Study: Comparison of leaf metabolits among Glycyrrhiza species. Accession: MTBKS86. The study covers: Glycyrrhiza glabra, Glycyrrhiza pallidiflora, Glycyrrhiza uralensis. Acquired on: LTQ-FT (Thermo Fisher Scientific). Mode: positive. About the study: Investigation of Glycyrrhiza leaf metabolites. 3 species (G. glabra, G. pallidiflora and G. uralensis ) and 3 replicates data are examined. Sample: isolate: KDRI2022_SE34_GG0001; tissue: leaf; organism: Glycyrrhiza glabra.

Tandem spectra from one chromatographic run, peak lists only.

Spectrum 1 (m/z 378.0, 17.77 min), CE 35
310.0 (100)

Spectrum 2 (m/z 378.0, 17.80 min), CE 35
310.0 (100)

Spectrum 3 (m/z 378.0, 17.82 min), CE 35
310.0 (100)

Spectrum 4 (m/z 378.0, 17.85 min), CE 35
310.0 (100)

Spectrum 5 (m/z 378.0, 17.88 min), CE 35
310.0 (100)

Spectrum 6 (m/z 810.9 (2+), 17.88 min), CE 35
666.1 (12), 680.1 (51), 681.0 (4), 722.6 (12), 736.6 (100), 737.5 (8), 788.1 (18), 793.2 (7), 801.7 (4), 1065.4 (7), 1164.5 (16), 1165.6 (10), 1221.6 (7)

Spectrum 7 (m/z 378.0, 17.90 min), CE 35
310.0 (100)

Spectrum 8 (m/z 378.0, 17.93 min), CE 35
310.0 (100)

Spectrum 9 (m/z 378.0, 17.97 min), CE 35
310.0 (100)

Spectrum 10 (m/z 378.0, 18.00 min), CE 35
310.0 (100)

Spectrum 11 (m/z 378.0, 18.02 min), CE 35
310.0 (100)

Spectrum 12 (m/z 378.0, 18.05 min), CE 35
309.9 (100)

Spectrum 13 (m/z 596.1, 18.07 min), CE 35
263.1 (13), 264.2 (5), 275.1 (22), 276.1 (10), 287.1 (49), 288.1 (20), 291.1 (51), 292.1 (28), 299.1 (16), 300.1 (11), 305.0 (27), 306.2 (11), 317.0 (38), 318.1 (18), 409.1 (9), 410.2 (8), 425.1 (62), 426.1 (53), 427.1 (30), 428.1 (24), 443.0 (100), 444.1 (72), 451.1 (6), 452.1 (7), 577.1 (5), 578.1 (7)

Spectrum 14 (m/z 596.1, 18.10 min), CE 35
263.1 (13), 275.1 (20), 276.1 (6), 287.1 (39), 288.1 (15), 291.1 (51), 292.2 (20), 299.1 (18), 300.1 (8), 305.0 (24), 306.2 (9), 317.1 (37), 318.2 (16), 409.1 (9), 410.2 (6), 425.1 (62), 426.1 (41), 427.1 (30), 428.1 (16), 443.0 (100), 444.0 (55), 451.1 (6), 452.2 (4), 455.1 (4)

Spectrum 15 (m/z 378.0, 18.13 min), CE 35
310.0 (100)

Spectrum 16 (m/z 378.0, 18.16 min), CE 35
310.0 (100)

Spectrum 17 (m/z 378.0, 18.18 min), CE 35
309.9 (100)

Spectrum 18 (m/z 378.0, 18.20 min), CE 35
310.0 (100)

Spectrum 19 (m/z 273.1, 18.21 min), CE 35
185.1 (100)

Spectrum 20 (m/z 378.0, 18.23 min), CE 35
310.0 (100)

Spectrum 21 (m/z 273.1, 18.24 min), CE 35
185.1 (100)

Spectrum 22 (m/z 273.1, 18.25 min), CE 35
185.0 (100)

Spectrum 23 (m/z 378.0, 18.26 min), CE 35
310.0 (100)

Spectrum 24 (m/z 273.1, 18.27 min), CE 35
185.1 (100)

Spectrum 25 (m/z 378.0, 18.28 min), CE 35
310.0 (100)

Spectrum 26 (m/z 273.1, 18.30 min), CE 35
185.1 (100)

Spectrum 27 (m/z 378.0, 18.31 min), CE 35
310.0 (100)

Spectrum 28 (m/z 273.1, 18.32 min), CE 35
185.0 (100)

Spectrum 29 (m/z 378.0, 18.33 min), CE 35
310.0 (100)

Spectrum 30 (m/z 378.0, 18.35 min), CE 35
310.0 (100)

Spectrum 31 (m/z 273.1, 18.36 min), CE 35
185.0 (100)

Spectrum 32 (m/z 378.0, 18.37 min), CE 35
310.0 (100)

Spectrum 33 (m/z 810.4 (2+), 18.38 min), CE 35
308.3 (4), 666.1 (23), 679.8 (57), 680.5 (37), 722.4 (12), 723.0 (11), 727.6 (7), 736.3 (100), 737.0 (69), 788.1 (31), 792.8 (6), 793.6 (12), 801.7 (5), 994.5 (7), 1065.4 (12), 1066.5 (6), 1164.5 (32), 1165.5 (16), 1221.6 (12), 1222.6 (7)

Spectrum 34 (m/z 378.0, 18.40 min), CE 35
310.0 (100)

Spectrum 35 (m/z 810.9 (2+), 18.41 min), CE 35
666.0 (13), 680.1 (56), 681.0 (6), 722.6 (14), 728.1 (5), 736.6 (100), 737.5 (8), 788.1 (17), 793.6 (9), 801.7 (5), 994.5 (5), 1065.5 (9), 1066.5 (4), 1164.6 (17), 1165.6 (10), 1221.6 (8)

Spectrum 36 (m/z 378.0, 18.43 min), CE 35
310.0 (100)

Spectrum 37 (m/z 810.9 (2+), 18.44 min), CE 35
666.1 (13), 679.8 (32), 680.4 (26), 722.6 (13), 727.7 (5), 736.6 (100), 737.5 (8), 788.1 (20), 793.2 (8), 801.7 (4), 1065.5 (7), 1164.5 (17), 1165.5 (10), 1221.6 (6), 1222.6 (5)

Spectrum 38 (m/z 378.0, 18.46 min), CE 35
310.0 (100)

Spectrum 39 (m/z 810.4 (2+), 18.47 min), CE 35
666.1 (15), 679.8 (29), 680.5 (27), 722.6 (13), 727.7 (5), 736.6 (100), 737.5 (7), 788.1 (18), 793.6 (9), 801.7 (4), 1065.5 (8), 1164.5 (18), 1165.6 (10), 1221.5 (7), 1222.6 (5)

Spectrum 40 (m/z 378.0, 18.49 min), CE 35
310.0 (100)

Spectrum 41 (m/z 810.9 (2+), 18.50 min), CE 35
666.1 (13), 679.8 (36), 680.5 (21), 722.4 (8), 723.1 (6), 727.7 (4), 736.6 (100), 737.4 (8), 788.1 (17), 793.1 (7), 994.4 (4), 1065.5 (7), 1066.6 (5), 1164.6 (16), 1165.6 (10), 1221.6 (8), 1222.6 (4)

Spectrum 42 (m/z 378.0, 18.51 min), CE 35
309.9 (100)

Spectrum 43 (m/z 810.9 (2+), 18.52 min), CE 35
666.1 (13), 680.1 (54), 681.0 (5), 722.4 (8), 723.0 (7), 727.7 (5), 736.6 (100), 737.4 (9), 787.9 (11), 788.5 (10), 793.5 (6), 994.4 (4), 1065.5 (8), 1164.5 (18), 1165.6 (10), 1221.5 (7), 1222.6 (4)

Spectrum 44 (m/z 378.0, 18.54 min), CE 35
310.0 (100)

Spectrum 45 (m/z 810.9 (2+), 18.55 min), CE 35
665.9 (16), 666.6 (10), 679.9 (52), 680.5 (35), 722.4 (13), 723.1 (12), 728.0 (6), 736.4 (100), 737.0 (76), 787.9 (19), 788.7 (13), 793.2 (12), 794.1 (4), 801.7 (4), 994.5 (6), 1065.5 (14), 1066.5 (5), 1164.5 (28), 1165.6 (15), 1221.6 (12), 1222.6 (6)

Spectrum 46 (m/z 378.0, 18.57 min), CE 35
310.0 (100)

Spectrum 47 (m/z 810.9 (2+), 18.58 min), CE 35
666.1 (15), 680.1 (50), 681.0 (5), 722.6 (15), 736.6 (100), 737.5 (8), 788.1 (18), 793.1 (7), 1065.5 (9), 1066.5 (4), 1164.5 (19), 1165.5 (10), 1221.6 (8), 1222.6 (4)

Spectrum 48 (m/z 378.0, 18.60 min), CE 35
310.0 (100)

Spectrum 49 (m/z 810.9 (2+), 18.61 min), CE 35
665.8 (9), 666.5 (7), 679.9 (32), 680.5 (25), 722.6 (16), 727.7 (5), 736.6 (100), 737.5 (8), 787.9 (11), 788.6 (10), 793.3 (11), 1065.5 (9), 1066.5 (5), 1164.5 (18), 1165.6 (10), 1221.5 (8), 1222.6 (4)

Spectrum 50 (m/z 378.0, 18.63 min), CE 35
309.9 (100)

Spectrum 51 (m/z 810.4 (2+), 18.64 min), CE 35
666.1 (13), 680.1 (50), 722.6 (12), 727.7 (5), 736.6 (100), 788.1 (17), 793.2 (8), 1065.5 (8), 1066.5 (4), 1164.6 (17), 1165.6 (9), 1221.5 (7), 1222.6 (4)
